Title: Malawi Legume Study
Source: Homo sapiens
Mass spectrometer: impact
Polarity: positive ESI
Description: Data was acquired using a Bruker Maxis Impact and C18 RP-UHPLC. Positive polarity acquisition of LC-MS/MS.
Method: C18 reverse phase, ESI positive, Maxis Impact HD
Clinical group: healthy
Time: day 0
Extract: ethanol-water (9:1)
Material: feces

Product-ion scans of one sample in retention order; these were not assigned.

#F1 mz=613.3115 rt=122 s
129.100   20
157.102   15
168.068   15
186.077   15
258.146   18
341.182   13
398.207   15
416.215   21
535.281   20
613.317   100

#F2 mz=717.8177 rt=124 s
138.055   100
144.067   18
168.071   45
186.077   23
196.817   16
204.087   93
233.130   16
366.139   55
367.144   17
704.364   26

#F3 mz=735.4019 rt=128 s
141.104   24
169.099   30
169.133   18
266.152   18
294.185   21
365.229   21
371.192   99
372.193   30
664.358   16
735.409   100

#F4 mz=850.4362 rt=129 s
126.055   16
138.055   53
266.145   22
292.105   19
365.215   17
389.158   22
486.216   79
487.222   30
641.964   15
850.436   100

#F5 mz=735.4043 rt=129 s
138.058   5
141.106   6
169.100   19
266.152   14
294.185   5
337.232   8
365.222   7
371.193   70
372.201   13
735.402   100

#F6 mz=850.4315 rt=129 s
169.098   21
171.116   11
199.107   12
266.150   11
365.219   28
389.175   19
486.220   97
487.222   28
779.412   9
850.425   100

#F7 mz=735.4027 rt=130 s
141.101   7
169.098   24
171.116   9
266.153   14
274.141   14
337.222   12
365.223   15
371.193   100
372.197   12
735.401   85

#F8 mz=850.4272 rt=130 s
169.101   20
266.150   22
337.223   12
365.217   9
389.167   16
462.269   9
486.219   100
487.226   30
779.386   9
850.427   72

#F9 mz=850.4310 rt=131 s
169.097   26
195.110   10
266.148   19
337.228   10
365.218   11
389.167   31
462.263   10
486.219   100
487.225   23
850.430   73

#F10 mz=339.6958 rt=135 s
141.103   100
169.098   67
169.137   24
197.129   32
217.120   49
266.151   25
294.184   50
296.163   42
314.175   63
338.113   40

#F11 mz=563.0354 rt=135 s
75.045   9
109.028   6
272.041   8
293.016   100
294.020   14
312.032   11
358.667   6
451.002   7
517.172   7
519.627   8

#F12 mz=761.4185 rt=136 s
138.055   11
155.086   13
181.132   10
195.110   10
204.086   14
217.121   29
252.141   15
314.173   63
349.187   12
761.418   100

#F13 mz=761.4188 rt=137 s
138.052   23
155.082   25
217.122   22
252.138   22
294.186   32
314.171   62
315.171   22
448.260   18
607.339   30
761.414   100

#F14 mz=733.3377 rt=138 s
126.056   40
144.064   31
197.045   45
204.087   41
213.127   37
215.142   63
274.095   76
292.104   74
314.170   29
371.197   100

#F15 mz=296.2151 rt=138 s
93.068   9
116.067   16
116.110   7
149.022   8
158.099   9
158.115   13
203.024   8
238.180   7
279.169   8
296.216   100

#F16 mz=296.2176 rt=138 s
116.029   4
133.104   4
134.029   4
135.117   5
158.120   8
168.141   4
189.008   7
254.107   5
258.786   5
296.214   100

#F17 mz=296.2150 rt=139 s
116.070   8
125.982   8
151.144   7
158.117   24
159.116   8
181.019   8
204.023   8
257.260   7
277.793   10
296.212   100

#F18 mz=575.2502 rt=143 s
75.044   90
169.099   82
213.125   100
214.135   27
266.150   54
365.220   74
462.259   28
502.220   49
502.723   26
507.304   26

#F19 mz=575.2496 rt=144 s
75.045   25
138.056   22
169.100   46
213.123   100
245.116   44
266.156   32
342.176   30
365.215   53
463.286   20
502.226   23

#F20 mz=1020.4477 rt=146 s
126.054   22
204.081   22
213.124   71
270.147   16
371.185   17
504.198   14
655.300   16
671.307   36
874.396   66
1020.451   100

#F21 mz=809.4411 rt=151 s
181.102   25
199.107   25
215.141   88
216.144   39
367.199   38
383.231   23
581.270   12
581.318   22
742.386   13
809.433   100

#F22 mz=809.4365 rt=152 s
171.111   19
199.112   38
204.087   21
215.140   100
296.165   16
367.199   35
369.214   14
427.217   18
581.334   25
809.438   75

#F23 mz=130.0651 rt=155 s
79.001   8
102.011   8
112.077   6
113.968   8
122.022   7
130.066   100

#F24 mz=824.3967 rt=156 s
138.055   80
168.066   83
204.087   90
294.179   23
366.137   100
367.138   37
512.201   37
545.290   76
546.288   25
771.469   29

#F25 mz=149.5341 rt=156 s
80.991   34
99.044   28
105.034   61
106.035   32
122.019   77
127.048   61
128.953   36
132.005   100
146.036   22

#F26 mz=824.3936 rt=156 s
126.054   28
138.055   49
168.066   23
186.081   29
204.055   22
204.086   100
366.141   82
512.204   46
545.292   35
771.453   25

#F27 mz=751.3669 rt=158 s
126.056   20
138.055   82
144.066   13
168.066   43
204.087   76
366.139   100
367.144   27
545.291   37
546.297   13
751.370   13

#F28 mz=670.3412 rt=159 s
126.055   31
138.056   49
144.066   15
168.066   22
181.099   17
199.101   13
204.088   100
295.148   18
329.163   12
545.305   20

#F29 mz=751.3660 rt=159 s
126.058   14
138.054   62
168.067   40
181.098   13
186.079   21
199.108   15
204.088   62
366.140   100
367.146   16
545.294   30

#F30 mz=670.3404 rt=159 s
126.055   27
138.057   40
168.068   14
181.093   7
186.078   18
199.109   18
204.087   100
366.144   9
545.288   18
546.297   11

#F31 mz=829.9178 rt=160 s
126.056   26
138.059   15
195.114   16
204.088   20
217.122   25
314.173   100
315.169   21
365.213   21
607.341   44
683.305   29

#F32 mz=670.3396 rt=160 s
126.055   44
138.056   34
168.066   16
171.117   15
186.079   21
199.107   16
204.088   100
205.087   14
312.198   15
545.296   27

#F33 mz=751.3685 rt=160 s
126.055   43
138.056   49
168.067   45
199.111   40
204.088   35
234.108   14
366.139   100
425.280   13
545.294   44
671.348   16

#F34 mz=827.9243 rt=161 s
126.054   10
144.068   17
168.066   12
204.085   11
217.118   37
274.094   11
314.171   100
365.221   20
366.138   18
607.357   21

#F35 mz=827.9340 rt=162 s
204.088   13
217.119   34
314.172   100
315.142   8
315.175   18
365.220   12
366.139   10
366.212   9
512.197   9
527.127   8

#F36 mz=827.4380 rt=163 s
169.104   17
213.122   17
217.118   41
274.092   12
314.172   100
366.131   15
572.602   13
607.347   20
666.353   13
683.298   12

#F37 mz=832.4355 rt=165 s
169.100   17
217.116   40
294.174   25
314.174   100
315.176   14
365.218   12
395.054   13
456.978   12
543.088   15
829.032   19

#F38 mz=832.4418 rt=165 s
168.067   11
169.098   13
204.087   34
217.119   26
266.184   12
314.172   100
315.166   15
365.219   22
721.028   12
829.033   17

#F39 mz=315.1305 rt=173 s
105.033   12
149.062   100
237.035   7
244.066   7
274.066   9
286.056   6
292.975   5
295.972   6
313.177   10
315.130   48

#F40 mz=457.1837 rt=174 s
164.069   8
228.082   5
286.087   4
314.089   6
332.051   4
332.100   100
333.101   16
353.102   5
457.188   15

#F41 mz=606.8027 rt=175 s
168.067   12
199.108   23
274.094   100
292.101   57
330.204   47
366.142   16
505.177   15
533.284   30
556.377   35
557.367   23

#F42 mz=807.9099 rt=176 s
138.056   100
168.066   29
181.101   15
186.080   29
204.088   67
214.126   15
366.139   64
367.139   16
658.378   16
803.927   16

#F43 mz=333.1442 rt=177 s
149.061   100
176.894   9
192.063   12
195.997   9
204.064   16
225.021   9
228.079   10
255.109   20
301.120   20
306.667   10

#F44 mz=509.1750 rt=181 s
241.098   37
242.100   23
255.115   82
283.109   80
301.118   100
315.136   31
441.129   21
459.135   86
460.144   33
477.150   36

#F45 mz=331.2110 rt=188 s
149.061   51
200.956   6
219.039   6
241.081   5
283.077   7
283.103   17
299.180   5
301.118   32
329.192   15
331.206   100

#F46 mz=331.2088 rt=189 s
149.058   27
163.086   4
168.080   4
241.096   7
250.001   5
290.911   3
301.118   11
328.089   4
329.196   17
331.209   100

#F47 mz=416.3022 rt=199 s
130.063   13
135.002   10
199.059   9
219.029   17
237.192   10
345.085   10
356.060   12
356.960   9
409.140   10
416.302   100

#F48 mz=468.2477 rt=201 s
270.133   30
285.161   33
294.789   10
326.108   10
343.172   21
344.176   100
345.183   16
357.862   10
449.192   10
468.242   44

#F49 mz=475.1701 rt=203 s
197.105   5
225.106   8
226.107   6
241.131   4
271.146   9
283.096   5
299.139   100
300.148   21
301.145   7
475.173   60

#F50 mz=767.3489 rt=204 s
407.071   12
472.032   10
518.903   10
519.199   98
520.197   29
643.267   16
644.268   11
683.561   10
705.374   12
767.344   100

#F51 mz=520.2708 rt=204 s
116.917   91
234.098   86
289.123   86
327.933   100
330.211   89
361.173   94
375.990   91
417.018   91
429.025   97
512.219   97

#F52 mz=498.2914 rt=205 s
101.070   34
183.115   14
226.103   16
270.183   18
271.168   30
288.149   13
302.160   15
339.164   100
340.167   16
498.291   18

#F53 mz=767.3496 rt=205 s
252.132   10
343.167   17
347.351   7
385.172   17
501.182   14
519.201   100
520.196   18
642.261   16
765.327   12
767.350   45

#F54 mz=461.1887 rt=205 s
172.115   7
240.131   9
257.136   11
271.146   13
285.842   8
299.140   100
300.146   8
334.200   7
459.188   12
461.191   17

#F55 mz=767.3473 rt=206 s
343.171   10
443.183   6
479.193   5
501.184   5
504.869   6
519.198   99
520.196   18
642.266   9
764.328   5
767.345   100

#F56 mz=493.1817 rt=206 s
227.118   37
241.133   43
255.114   27
269.130   26
297.122   38
299.138   25
420.417   17
457.153   20
475.171   100
476.167   34

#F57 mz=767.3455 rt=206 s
343.165   20
385.178   9
467.246   6
513.446   6
519.197   100
520.196   40
642.263   9
643.265   10
765.333   10
767.349   83

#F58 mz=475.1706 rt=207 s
140.069   5
211.125   6
239.106   5
240.129   5
257.130   5
271.150   4
299.137   100
300.141   26
301.148   5
475.170   40

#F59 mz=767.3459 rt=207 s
299.141   13
343.158   8
385.181   15
519.198   100
520.205   24
521.203   12
591.312   11
642.260   11
643.271   10
767.350   77

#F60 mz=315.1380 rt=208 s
105.034   8
149.035   7
149.061   100
150.065   18
179.016   5
253.133   6
269.134   7
287.137   8
298.129   7
313.168   6
